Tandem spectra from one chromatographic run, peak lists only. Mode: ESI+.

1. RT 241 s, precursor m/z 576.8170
mass/charge,Abundance
89.057,0.292
133.084,0.331
177.110,0.177
193.047,1.000
194.052,0.180
237.074,0.491
238.080,0.112
309.183,0.112
413.181,0.110
574.383,0.390

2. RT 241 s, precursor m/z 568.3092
mass/charge,Abundance
133.084,0.298
177.108,0.195
178.114,0.101
193.047,1.000
237.074,0.598
265.168,0.071
391.214,0.073
557.292,0.076
565.317,0.092
566.653,0.070

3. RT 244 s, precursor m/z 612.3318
mass/charge,Abundance
89.056,0.152
133.079,0.182
146.090,0.134
177.110,0.222
193.046,1.000
194.050,0.219
237.071,0.539
609.833,0.187
610.329,0.322
610.827,0.368

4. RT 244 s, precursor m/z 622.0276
mass/charge,Abundance
133.089,0.163
134.075,0.096
177.113,0.130
193.047,0.419
221.141,0.094
237.072,0.290
416.229,0.126
455.989,0.097
477.995,0.118
622.028,1.000

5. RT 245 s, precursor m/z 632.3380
mass/charge,Abundance
89.058,0.158
133.084,0.257
177.110,0.184
193.049,1.000
237.075,0.540
369.150,0.115
375.208,0.150
623.829,0.133
629.889,0.268
632.346,0.275

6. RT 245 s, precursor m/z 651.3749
mass/charge,Abundance
133.084,0.248
149.018,0.114
193.045,1.000
237.074,0.615
349.239,0.141
557.053,0.132
571.305,0.128
620.449,0.132
642.850,0.165
651.377,0.230

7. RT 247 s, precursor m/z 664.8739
mass/charge,Abundance
89.077,0.270
133.083,0.699
177.110,0.613
193.049,0.855
222.144,0.255
237.075,1.000
281.102,0.292
325.123,0.267
329.098,0.252
355.191,0.250

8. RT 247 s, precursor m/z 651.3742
mass/charge,Abundance
132.048,0.262
147.063,0.415
193.045,1.000
194.048,0.308
218.081,0.298
237.163,0.350
274.189,0.298
372.155,0.277
643.367,0.492
651.375,0.301

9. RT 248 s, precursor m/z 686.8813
mass/charge,Abundance
193.048,1.000
194.057,0.343
235.118,0.259
237.071,0.277
383.731,0.236
387.193,0.248
460.243,0.266
600.977,0.298
648.479,0.252
684.415,0.380

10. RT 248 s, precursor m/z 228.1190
mass/charge,Abundance
168.178,0.188
183.132,0.199
195.138,0.178
228.117,1.000

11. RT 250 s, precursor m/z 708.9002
mass/charge,Abundance
193.047,1.000
275.129,0.272
278.180,0.268
281.100,0.397
371.209,0.188
397.995,0.192
445.097,0.196
551.327,0.241
646.278,0.200
707.339,0.202

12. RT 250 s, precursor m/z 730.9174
mass/charge,Abundance
133.086,0.692
193.050,1.000
237.073,0.634
239.148,0.299
274.184,0.418
318.715,0.335
718.922,0.299
722.416,0.323
728.367,0.326
728.390,0.360

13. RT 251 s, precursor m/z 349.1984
mass/charge,Abundance
93.072,0.229
159.115,0.277
171.115,0.405
250.097,0.268
251.119,0.256
257.190,1.000
274.151,0.292
331.191,0.872
332.196,0.280
347.168,0.312

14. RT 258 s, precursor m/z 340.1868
mass/charge,Abundance
251.139,0.145
261.176,0.166
299.129,0.252
299.163,1.000
300.159,0.211
317.171,0.269
321.199,0.150
331.210,0.151
338.170,0.189
340.185,0.261

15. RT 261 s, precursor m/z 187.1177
mass/charge,Abundance
99.059,0.172
145.954,0.157
163.111,0.872
187.118,1.000

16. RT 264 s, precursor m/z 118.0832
mass/charge,Abundance
118.086,1.000

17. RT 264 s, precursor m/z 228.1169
mass/charge,Abundance
95.085,1.000
109.101,0.836
129.053,0.880
139.009,0.545
187.075,0.649
200.874,0.149
206.039,0.380
210.149,0.492
211.169,0.552
212.123,0.470

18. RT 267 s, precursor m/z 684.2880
mass/charge,Abundance
193.051,0.375
237.074,0.148
248.069,0.251
313.204,0.158
385.078,0.190
643.216,0.151
681.435,1.000
682.099,0.182
682.399,0.160
682.445,0.867

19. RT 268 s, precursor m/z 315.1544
mass/charge,Abundance
187.076,0.376
188.074,0.301
199.107,0.228
228.138,0.225
254.212,0.212
271.209,0.355
279.104,0.212
285.187,0.225
289.140,0.215
315.156,1.000

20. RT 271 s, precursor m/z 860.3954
mass/charge,Abundance
341.064,0.210
385.090,1.000
386.092,0.213
429.115,0.312
517.167,0.212
852.724,0.192
857.544,0.489
858.356,0.220
858.536,0.247
860.390,0.605

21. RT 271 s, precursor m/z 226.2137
mass/charge,Abundance
138.100,0.085
173.129,0.087
210.128,0.057
226.215,1.000

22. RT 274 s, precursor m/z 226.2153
mass/charge,Abundance
179.111,1.000
211.162,0.602

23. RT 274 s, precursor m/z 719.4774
mass/charge,Abundance
87.038,0.293
110.030,0.200
133.081,0.263
177.108,0.303
193.045,0.743
295.171,0.191
367.252,1.000
373.199,0.257
389.232,0.287
717.463,0.206

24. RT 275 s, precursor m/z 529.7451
mass/charge,Abundance
111.068,0.300
133.084,1.000
155.094,0.442
190.122,0.286
193.048,0.867
203.124,0.355
237.078,0.316
325.126,0.579
385.090,0.536
429.112,0.691

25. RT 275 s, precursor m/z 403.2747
mass/charge,Abundance
163.149,0.192
219.120,0.178
226.168,0.206
226.215,1.000
227.217,0.170
254.211,0.162
287.079,0.156
343.203,0.182
375.188,0.150
403.278,0.692

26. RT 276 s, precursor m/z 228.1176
mass/charge,Abundance
95.087,0.213
183.047,0.107
183.112,0.132
183.168,0.143
187.125,0.175
189.148,0.158
226.213,0.035
228.116,1.000

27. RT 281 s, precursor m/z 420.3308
mass/charge,Abundance
88.048,0.103
167.139,0.058
206.143,0.083
207.141,0.087
229.053,0.084
234.130,0.056
236.972,0.065
252.144,0.105
286.696,0.066
420.328,1.000

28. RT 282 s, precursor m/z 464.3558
mass/charge,Abundance
250.166,0.129
268.219,0.046
270.238,0.039
270.250,0.044
278.153,0.049
296.172,0.069
374.319,0.054
392.269,0.038
418.039,0.038
464.355,1.000

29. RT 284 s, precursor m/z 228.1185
mass/charge,Abundance
129.964,0.029
134.071,0.199
137.126,0.141
169.092,0.211
211.169,0.182
213.968,0.223
226.104,0.184
228.117,1.000

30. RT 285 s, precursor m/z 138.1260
mass/charge,Abundance
82.064,0.126
95.101,0.090
96.056,0.087
109.082,0.060
110.094,0.210
117.009,0.059
119.084,0.054
121.103,0.058
138.125,1.000

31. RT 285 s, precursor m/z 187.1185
mass/charge,Abundance
100.928,0.149
101.936,0.173
107.085,0.208
181.120,0.123
181.140,0.042
187.117,1.000

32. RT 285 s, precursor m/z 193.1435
mass/charge,Abundance
82.063,0.261
83.070,1.000
84.075,0.277
96.081,0.126
97.065,0.135
101.081,0.127
135.115,0.162
138.025,0.125
138.126,0.540
166.011,0.134

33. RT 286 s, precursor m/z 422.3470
mass/charge,Abundance
117.091,0.056
169.112,0.049
187.134,0.049
226.253,0.062
239.060,0.046
286.272,0.200
300.289,0.058
330.301,0.169
420.368,0.075
422.345,1.000

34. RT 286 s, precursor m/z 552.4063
mass/charge,Abundance
89.057,0.227
162.025,0.253
177.108,0.310
228.118,1.000
265.153,0.223
269.087,0.245
345.201,0.330
488.900,0.225
536.386,0.275
552.407,0.958

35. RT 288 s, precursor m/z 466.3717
mass/charge,Abundance
133.085,0.117
173.130,0.054
176.132,0.084
184.041,0.057
249.027,0.055
270.250,0.065
330.298,0.233
447.284,0.061
464.357,0.120
466.375,1.000

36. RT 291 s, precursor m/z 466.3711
mass/charge,Abundance
101.060,0.096
186.134,0.090
206.049,0.113
253.214,0.130
290.108,0.095
414.305,0.106
432.316,0.104
448.317,0.103
458.298,0.124
466.376,1.000

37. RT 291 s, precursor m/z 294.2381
mass/charge,Abundance
161.094,0.091
183.049,0.092
183.071,0.133
205.152,0.060
241.195,0.103
254.136,0.163
257.176,0.085
275.264,0.112
294.236,1.000

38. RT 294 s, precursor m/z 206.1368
mass/charge,Abundance
76.075,0.096
103.073,0.110
124.072,0.090
170.118,0.167
186.083,0.098
188.126,0.128
206.136,1.000

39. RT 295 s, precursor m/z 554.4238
mass/charge,Abundance
133.083,0.204
149.038,0.137
177.113,0.199
193.049,0.209
221.135,0.249
237.070,0.214
362.226,0.143
374.330,0.138
552.402,0.311
554.421,1.000

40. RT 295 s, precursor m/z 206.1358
mass/charge,Abundance
158.109,0.096
186.951,0.103
187.894,0.104
188.124,0.208
206.135,1.000

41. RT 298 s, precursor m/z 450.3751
mass/charge,Abundance
103.073,0.031
133.082,0.038
212.235,0.123
213.238,0.042
274.275,0.032
404.302,0.045
411.165,0.038
411.250,0.029
429.170,0.040
450.377,1.000

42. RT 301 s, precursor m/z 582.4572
mass/charge,Abundance
102.071,0.258
133.085,0.659
177.113,0.398
212.233,0.391
254.245,0.591
283.004,0.243
350.776,0.246
580.311,0.273
580.902,0.321
582.462,1.000

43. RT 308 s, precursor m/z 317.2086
mass/charge,Abundance
95.084,0.669
133.063,0.552
181.087,0.593
213.160,0.565
240.843,0.662
253.191,1.000
257.192,0.799
271.198,0.883
299.201,0.827
315.256,0.883

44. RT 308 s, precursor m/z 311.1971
mass/charge,Abundance
98.983,0.429
127.110,0.159
143.009,1.000
161.018,0.123
184.030,0.205
185.038,0.167
241.041,0.123
256.227,0.179
309.151,0.141
309.202,0.131

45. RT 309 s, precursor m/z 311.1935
mass/charge,Abundance
98.985,0.359
110.103,0.135
143.008,1.000
177.162,0.234
219.176,0.161
275.208,0.112
288.064,0.140
293.214,0.157
309.207,0.198
311.197,0.228

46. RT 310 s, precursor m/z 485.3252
mass/charge,Abundance
100.109,0.103
175.132,0.158
231.159,0.117
235.161,0.104
272.158,0.119
360.046,0.102
449.083,0.104
450.304,0.106
483.274,0.267
485.323,1.000

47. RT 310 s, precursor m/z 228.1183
mass/charge,Abundance
89.056,0.052
121.047,0.070
125.092,0.108
228.115,1.000

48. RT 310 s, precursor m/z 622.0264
mass/charge,Abundance
133.084,0.071
177.116,0.063
181.070,0.073
193.048,0.116
235.059,0.061
312.936,0.074
413.968,0.066
473.160,0.060
518.415,0.069
622.029,1.000

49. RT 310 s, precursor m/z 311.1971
mass/charge,Abundance
98.981,0.202
143.008,1.000
153.997,0.227
166.096,0.166
196.092,0.269
250.789,0.197
264.177,0.266
275.195,0.161
275.222,0.186
292.227,0.186

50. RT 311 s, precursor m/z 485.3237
mass/charge,Abundance
89.065,0.176
133.081,0.230
147.099,0.147
167.122,0.208
189.157,0.198
271.200,0.135
280.057,0.173
357.210,0.180
425.127,0.192
485.328,1.000

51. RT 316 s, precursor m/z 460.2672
mass/charge,Abundance
119.085,1.000
120.088,0.182
147.063,0.181
281.147,0.093
292.168,0.120
415.213,0.702
416.216,0.100
417.224,0.093
458.316,0.110
460.273,0.538

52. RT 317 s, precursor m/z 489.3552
mass/charge,Abundance
187.133,0.403
191.148,0.459
203.139,0.403
228.117,0.520
229.197,0.526
407.344,1.000
423.292,0.491
425.306,0.735
453.341,0.869
487.350,0.855

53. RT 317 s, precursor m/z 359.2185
mass/charge,Abundance
183.080,0.172
243.142,0.212
250.785,0.149
298.221,0.160
318.065,0.175
321.198,0.158
339.181,0.151
340.184,0.156
357.198,0.401
359.214,1.000

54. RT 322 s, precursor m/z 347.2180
mass/charge,Abundance
136.918,0.184
194.076,0.222
215.176,0.291
226.214,0.342
233.149,0.219
287.206,0.184
289.183,0.196
301.218,0.207
341.126,0.184
347.215,1.000

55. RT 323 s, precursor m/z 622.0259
mass/charge,Abundance
87.044,0.042
289.940,0.038
290.927,0.039
357.207,0.039
540.003,0.063
558.018,0.060
618.412,0.206
619.425,0.321
620.421,0.037
622.028,1.000

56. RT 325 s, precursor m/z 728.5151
mass/charge,Abundance
177.109,0.525
219.138,0.289
308.203,0.289
402.314,0.632
402.338,0.350
446.346,0.741
490.368,1.000
491.370,0.427
534.394,0.363
728.514,0.896

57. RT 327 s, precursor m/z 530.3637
mass/charge,Abundance
89.061,0.154
133.086,0.148
144.080,0.144
145.079,0.141
155.067,0.144
231.126,0.143
395.057,0.149
467.161,0.135
520.852,0.118
530.366,1.000

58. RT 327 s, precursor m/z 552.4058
mass/charge,Abundance
101.059,0.241
133.082,0.345
220.137,0.203
226.214,0.947
250.904,0.192
289.143,0.298
302.079,0.192
445.249,0.216
509.383,0.218
552.402,1.000

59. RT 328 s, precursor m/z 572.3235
mass/charge,Abundance
89.057,0.283
105.043,0.132
251.190,0.148
277.173,0.132
284.178,0.146
289.140,1.000
297.161,0.159
352.235,0.138
479.273,0.154
508.286,0.145

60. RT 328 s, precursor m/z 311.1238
mass/charge,Abundance
123.115,0.107
142.118,0.160
142.943,0.155
143.009,0.126
291.061,0.102
293.093,0.095
293.152,0.089
293.187,0.151
303.978,0.140
311.126,1.000

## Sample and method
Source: Homo sapiens
Mass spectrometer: maXis
Preparation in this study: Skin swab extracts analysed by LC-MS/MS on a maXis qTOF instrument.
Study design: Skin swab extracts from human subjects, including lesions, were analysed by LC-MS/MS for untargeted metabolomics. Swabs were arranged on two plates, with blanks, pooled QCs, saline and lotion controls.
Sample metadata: material: skin swab extract
Project: skin swabs
